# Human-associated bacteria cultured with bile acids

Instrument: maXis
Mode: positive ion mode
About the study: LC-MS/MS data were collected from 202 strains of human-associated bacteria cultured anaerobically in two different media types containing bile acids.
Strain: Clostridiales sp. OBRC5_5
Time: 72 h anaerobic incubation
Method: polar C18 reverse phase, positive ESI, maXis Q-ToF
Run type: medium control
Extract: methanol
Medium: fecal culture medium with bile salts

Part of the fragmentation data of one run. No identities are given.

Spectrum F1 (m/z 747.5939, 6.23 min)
90.9757  7.0
95.0861  7.7
168.0667  8.0
184.0735  100.0
185.0792  10.1
200.9557  17.6
226.9472  10.6
264.2663  8.0
284.0116  7.3
284.9444  10.1
336.9384  10.5
352.8959  7.9
530.7679  6.6
542.9530  7.0
544.5047  7.3
573.2322  8.7
582.8837  6.8
599.1697  6.6
603.5303  12.6
604.5369  9.6
670.3416  7.3
693.0181  7.0

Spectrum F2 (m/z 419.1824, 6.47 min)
90.9762  19.5
128.9582  7.9
184.0748  13.1
203.0386  9.3
221.0558  6.2
251.0473  8.6
257.1943  5.7
258.2112  8.3
277.1093  6.2
286.1127  12.9
289.1774  5.5
317.1847  8.1
321.1429  32.6
322.1475  11.4
333.1259  10.0
350.9242  6.4
371.2401  9.0
393.2377  6.7
419.1843  100.0

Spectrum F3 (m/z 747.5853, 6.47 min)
97.0691  2.8
121.1018  3.0
125.0009  5.9
126.0564  2.8
137.1322  4.6
184.0741  100.0
185.0905  3.8
200.9528  16.2
206.0948  3.2
226.9491  8.8
245.2255  3.0
252.2740  3.2
264.2692  3.6
336.9227  5.0
343.0052  2.8
404.8472  3.5
431.2764  3.4
438.2030  2.8
452.1705  3.0
603.5338  17.2
604.5395  3.2
605.5327  5.0

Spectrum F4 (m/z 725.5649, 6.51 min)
85.1032  10.8
86.0996  8.6
126.0546  8.6
146.9847  22.6
184.0706  13.5
251.0216  14.1
352.8995  8.0
376.3150  7.6
385.2276  12.0
456.8352  9.5
503.5105  10.1
542.4894  100.0
543.5114  33.1
544.5073  13.3
545.4459  8.2
545.5083  14.6
604.9952  10.8
666.4824  80.4
667.4867  18.6
669.4975  14.3
723.4806  18.8
725.5577  15.6

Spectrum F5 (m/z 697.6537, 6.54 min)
123.0408  11.1
156.9953  8.9
158.9615  28.9
184.0742  41.4
207.0298  9.4
219.0977  8.2
226.8769  9.9
226.9488  22.8
230.9958  7.3
310.9199  8.2
343.1428  11.8
360.3240  100.0
361.0704  10.1
361.3337  14.1
371.2211  7.8
412.4067  8.5
416.8965  7.8
442.2527  14.6
516.4639  8.5
561.5093  10.6
567.0851  9.2
694.3328  10.1

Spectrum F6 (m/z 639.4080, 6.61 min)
96.0455  7.7
109.1030  10.2
134.0567  7.9
155.0698  7.9
158.9654  8.1
200.9582  11.6
257.1999  13.7
264.2708  27.9
268.2682  8.6
298.9892  7.9
301.1404  18.1
307.2104  9.1
335.3570  12.8
353.8466  7.7
368.8170  8.6
369.0597  10.9
378.2612  8.1
392.9195  8.1
432.8732  10.2
465.3519  12.8
620.8592  8.8
639.4123  100.0

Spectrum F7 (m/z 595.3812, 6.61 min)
121.0323  10.6
133.0853  10.3
159.1028  14.5
184.8908  22.9
200.9571  10.3
252.8880  14.8
264.9347  11.1
312.3240  8.2
320.8614  10.6
321.8661  9.5
352.9407  10.0
378.9073  8.2
409.1120  13.7
498.3601  10.3
513.4038  10.6
531.2542  14.2
548.3864  9.0
592.3700  11.3
592.3973  14.2
593.3449  9.5
593.5634  10.8
595.3843  100.0

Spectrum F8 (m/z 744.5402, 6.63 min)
86.0970  3.6
97.1005  2.3
109.1012  3.6
124.9992  2.7
134.1074  2.2
146.9836  3.5
164.0115  3.2
172.9326  2.5
184.0751  100.0
200.9511  14.9
201.9561  2.3
204.0860  2.8
247.2538  2.2
264.2682  3.5
556.5071  2.5
602.5174  4.7
603.5317  17.2
604.5391  5.7
605.5386  3.5
606.5502  2.3
682.4859  2.2
683.5036  4.3

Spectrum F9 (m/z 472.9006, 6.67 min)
152.0384  10.7
163.1494  7.5
177.0512  9.3
195.0755  12.4
200.9535  100.0
216.9870  15.3
231.0961  11.6
241.1011  15.9
257.1954  14.2
283.2703  8.4
292.8648  8.7
309.7700  18.5
310.0656  10.4
335.2176  14.7
363.1953  14.7
364.0167  8.7
379.9336  8.4
405.1528  9.5
405.2338  9.3
405.3145  16.2
406.3936  9.3
414.2299  10.1

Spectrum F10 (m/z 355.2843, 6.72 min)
77.0065  4.9
78.9835  4.8
81.0685  5.1
89.0066  5.4
105.0724  8.0
121.1033  4.9
129.0720  5.3
131.0873  5.3
145.0727  5.2
151.0810  4.4
163.1497  4.8
184.0760  17.6
197.1713  5.2
220.1097  6.0
247.1644  4.4
264.2678  4.3
265.2680  8.0
302.2161  5.1
310.1141  4.4
338.3495  5.7
353.1919  6.5
355.2827  100.0

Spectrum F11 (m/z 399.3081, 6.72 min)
128.9483  13.3
158.9658  7.3
174.1300  6.2
184.0746  10.4
191.1864  4.8
213.0547  6.6
245.0809  10.8
245.1260  6.8
264.2688  20.3
279.1154  6.2
293.3459  7.7
343.2118  5.6
373.2757  5.8
379.3144  6.8
397.2803  5.8
399.3106  100.0

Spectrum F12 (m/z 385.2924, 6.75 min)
184.8947  37.8
250.1822  10.5
306.1600  4.9
385.2934  100.0

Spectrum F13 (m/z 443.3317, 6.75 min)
133.1003  9.7
137.0604  6.3
147.0622  7.0
178.0798  14.2
184.8953  13.1
203.1041  9.7
205.1575  7.2
209.0162  7.7
259.1109  5.9
303.0789  8.6
357.2205  4.7
366.2532  10.4
371.1860  7.0
405.2426  5.2
443.3374  100.0

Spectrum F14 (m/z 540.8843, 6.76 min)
149.0242  8.2
179.0660  8.8
184.8899  31.1
191.1596  10.8
200.9536  100.0
226.8831  10.4
237.0160  8.0
252.8557  8.2
256.2672  17.4
257.2826  14.1
264.2681  69.9
265.2517  8.4
265.2786  25.8
277.2949  13.7
282.2789  23.5
283.2669  12.3
284.2926  13.5
311.2964  11.5
316.1647  8.2
346.7838  9.4
388.8439  8.6
539.2651  9.4

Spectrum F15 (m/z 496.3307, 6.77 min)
83.0623  21.4
90.9772  39.1
109.0296  8.5
158.9661  100.0
186.8934  6.9
189.0117  6.0
218.9137  6.2
226.8702  7.7
226.9516  96.0
227.8694  7.3
240.2304  5.8
262.9012  8.1
286.0899  6.4
310.8295  5.8
343.2256  10.0
361.2751  6.7
362.9312  6.9
435.3652  7.7
437.1875  5.8
450.7279  5.8
493.2273  8.7
496.3304  53.0

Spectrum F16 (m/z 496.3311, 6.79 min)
90.9769  50.2
140.0795  10.8
158.9646  100.0
173.0820  6.7
209.0763  7.1
226.9524  84.5
242.9392  7.1
252.8697  6.7
265.0959  8.2
277.0726  7.1
281.1046  10.0
294.9412  6.7
343.1530  8.8
353.1748  9.6
354.0964  6.7
364.2829  7.3
367.2139  6.3
369.3533  6.9
406.7508  9.8
435.3240  9.2
494.2274  9.8
496.3343  59.6

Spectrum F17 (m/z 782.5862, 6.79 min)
90.9784  9.9
123.0402  5.5
146.9805  12.7
184.0743  100.0
185.0798  5.4
236.8964  5.7
242.9406  14.9
276.9524  6.6
310.9306  23.7
369.3519  5.7
378.9159  5.6
446.8995  7.5
462.8259  6.4
598.5516  28.5
599.5670  8.2
601.5181  5.4
722.4942  4.8
722.5518  11.1
723.5369  10.1
778.6888  5.9
778.7987  7.7
780.6441  4.8

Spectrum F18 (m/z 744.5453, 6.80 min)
119.0871  3.4
125.0013  8.4
137.1357  5.3
146.9839  4.2
161.1326  4.6
184.0738  100.0
185.0766  8.7
200.9525  13.1
282.2778  3.0
336.8510  4.3
336.9270  19.4
426.8312  3.7
472.9327  3.2
558.4916  5.5
578.5273  3.2
600.5020  5.1
602.7485  3.3
603.5328  37.7
604.5413  18.5
605.5453  10.0
606.5323  4.1
682.4926  6.8

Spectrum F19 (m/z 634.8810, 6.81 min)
90.9783  15.5
146.9099  13.7
184.8876  15.0
226.8824  23.4
226.9494  100.0
250.2608  16.0
253.2698  11.1
264.2668  83.3
282.2821  12.6
283.2856  11.3
293.9055  12.1
294.8628  12.6
296.3009  14.2
362.8581  24.2
362.9307  20.6
381.3986  11.1
430.8345  12.6
431.8351  15.5
562.4349  14.2
606.0334  11.1
619.6263  15.5
632.6174  16.2

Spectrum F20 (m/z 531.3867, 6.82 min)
90.9782  11.7
122.9825  7.5
158.9654  20.7
216.9125  9.0
259.8896  7.9
262.8784  7.7
283.2610  7.3
320.1504  11.2
329.0295  7.3
367.1607  7.5
369.3535  6.8
395.3193  4.8
418.2991  8.4
442.2398  7.7
496.3396  14.1
528.5092  8.1
531.3862  100.0

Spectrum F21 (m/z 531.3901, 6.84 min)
85.1022  5.3
90.9764  11.0
128.9547  7.4
155.0682  6.0
158.9643  38.5
184.8837  5.3
193.0692  5.0
195.0985  5.1
196.1266  5.1
200.9507  13.1
226.9537  4.9
242.8513  8.1
254.2422  5.6
283.2642  20.0
288.1561  6.8
312.3011  8.1
365.3029  7.9
368.1575  5.4
425.2078  6.6
528.5537  7.6
529.4971  8.1
531.3861  100.0

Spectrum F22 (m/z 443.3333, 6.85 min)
128.9528  5.9
136.0919  8.1
184.8883  9.2
186.1470  6.1
191.0948  6.7
199.0258  6.8
214.0302  6.8
262.8629  4.4
264.8570  7.0
279.1135  5.1
308.1544  5.9
341.0110  5.6
343.0033  6.1
343.2350  8.1
361.2283  4.8
366.3691  5.3
376.3143  9.6
377.2445  5.0
382.3697  4.7
441.2962  9.3
441.4266  4.8
443.3319  100.0

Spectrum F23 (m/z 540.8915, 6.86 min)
83.0680  6.6
84.0926  6.4
88.0780  7.8
109.0989  6.1
158.9655  9.9
184.8930  10.3
200.9533  100.0
201.9480  8.0
226.9554  6.6
252.8804  8.2
256.2648  16.2
257.2647  11.4
264.2697  86.9
265.2719  13.0
273.0047  5.8
282.2776  18.0
283.2621  22.4
284.2953  35.8
311.2981  18.4
320.8701  5.7
336.9266  9.5
411.2380  5.8

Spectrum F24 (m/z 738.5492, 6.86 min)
103.8643  5.4
164.0077  18.8
184.0750  31.2
192.9272  5.8
200.9524  8.1
201.0337  7.3
205.1228  6.3
226.9505  11.1
394.7918  7.7
472.8264  5.3
511.6838  7.0
536.5073  7.3
556.5090  29.5
557.5013  7.1
593.5533  9.0
601.5155  7.0
630.7921  5.7
680.5026  22.5
691.5087  12.3
735.4899  9.9
736.4927  6.1
738.5527  100.0

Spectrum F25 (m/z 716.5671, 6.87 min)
86.0961  4.5
95.0863  3.5
125.0011  5.9
174.9549  5.1
175.1337  2.1
184.0747  100.0
185.0775  3.7
195.0686  2.0
200.9546  5.3
252.2702  13.7
264.2692  35.1
265.2707  6.9
310.8370  2.6
310.9276  5.4
312.0464  2.1
507.5057  2.4
519.4847  2.2
575.5430  2.5
577.5193  14.6

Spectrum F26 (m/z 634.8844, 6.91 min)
90.9770  7.3
116.9973  4.9
158.9643  9.0
226.9517  100.0
250.2566  7.8
264.2673  49.1
265.1077  5.7
267.2810  5.0
297.3076  6.1
351.1966  5.7
362.8571  8.1
363.8592  6.3
394.2144  4.7
430.8332  9.1
430.9227  6.2
559.3880  8.6
590.3921  6.4
605.4040  4.6
618.6182  9.8
632.6146  5.9
632.8525  5.6
633.1450  11.0

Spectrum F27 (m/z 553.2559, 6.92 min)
90.9861  4.0
95.0860  2.3
113.0576  2.4
128.9563  3.4
158.9702  2.3
184.1189  2.3
216.0282  2.3
219.1361  2.5
226.9627  3.3
252.2720  4.3
264.2708  19.2
265.2724  6.1
273.2657  2.3
298.3421  2.3
299.3544  2.5
419.1810  13.3
420.1875  6.0
550.2885  2.5
550.6304  39.9
551.5474  2.6
551.6329  31.7
553.2567  100.0

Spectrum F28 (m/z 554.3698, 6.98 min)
90.9760  6.4
125.0247  6.9
139.0603  5.5
158.9699  7.2
209.0773  6.2
226.9513  9.0
241.1140  5.7
264.2714  13.3
268.3019  6.6
282.2783  12.7
284.8199  8.9
311.3061  8.9
336.9067  5.5
345.0862  6.1
349.8766  8.3
351.2452  9.1
382.1770  6.6
551.3186  5.8
551.6375  55.0
552.3669  10.2
552.6454  12.6
554.3707  100.0

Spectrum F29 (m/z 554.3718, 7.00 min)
90.9780  6.3
109.0988  7.4
124.9382  6.5
162.9090  7.3
216.9267  26.3
226.9518  15.8
252.8777  6.5
264.2725  42.1
265.2787  7.7
285.0089  7.6
319.9370  15.5
357.1488  9.6
437.2670  6.2
474.2164  7.4
509.5328  6.2
517.3903  6.2
533.0252  7.1
537.4324  6.3
551.6339  30.0
552.5369  6.9
552.6330  23.7
554.3718  100.0

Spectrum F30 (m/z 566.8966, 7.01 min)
89.0636  3.5
90.9780  30.1
155.9681  6.6
156.0071  5.3
158.9658  37.0
182.0218  6.2
185.8850  3.8
206.1227  3.3
226.9525  100.0
253.8787  3.3
267.2866  6.5
282.2762  8.2
284.2980  5.9
294.8618  7.5
302.3092  3.3
425.4004  3.7
427.3300  5.3
454.3441  4.7
518.1685  3.9
563.3795  3.9
564.6072  14.9
565.3743  6.0

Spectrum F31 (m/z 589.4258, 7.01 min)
85.1044  7.8
90.9755  7.3
118.9723  7.8
125.0989  7.3
137.1019  8.2
150.0168  6.1
158.9637  14.8
165.0202  7.5
167.9789  7.2
200.9533  6.5
226.9574  7.0
247.0560  9.0
252.8769  26.8
308.2996  6.8
320.8651  16.4
448.3714  6.6
554.3640  16.9
586.5855  6.3
587.3106  8.5
587.3711  12.4
587.5487  8.5
589.4307  100.0

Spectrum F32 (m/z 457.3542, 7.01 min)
90.9817  8.9
95.0903  5.6
182.9049  10.7
184.8903  11.6
216.9268  6.8
228.2306  5.1
252.8753  22.6
254.9786  5.3
259.0608  6.0
271.0039  4.2
271.7766  6.8
273.1540  6.7
334.2035  4.6
338.3342  4.2
345.1301  7.5
391.2253  6.1
396.3866  4.0
441.2867  5.6
446.2803  5.6
455.2945  10.2
457.3511  100.0
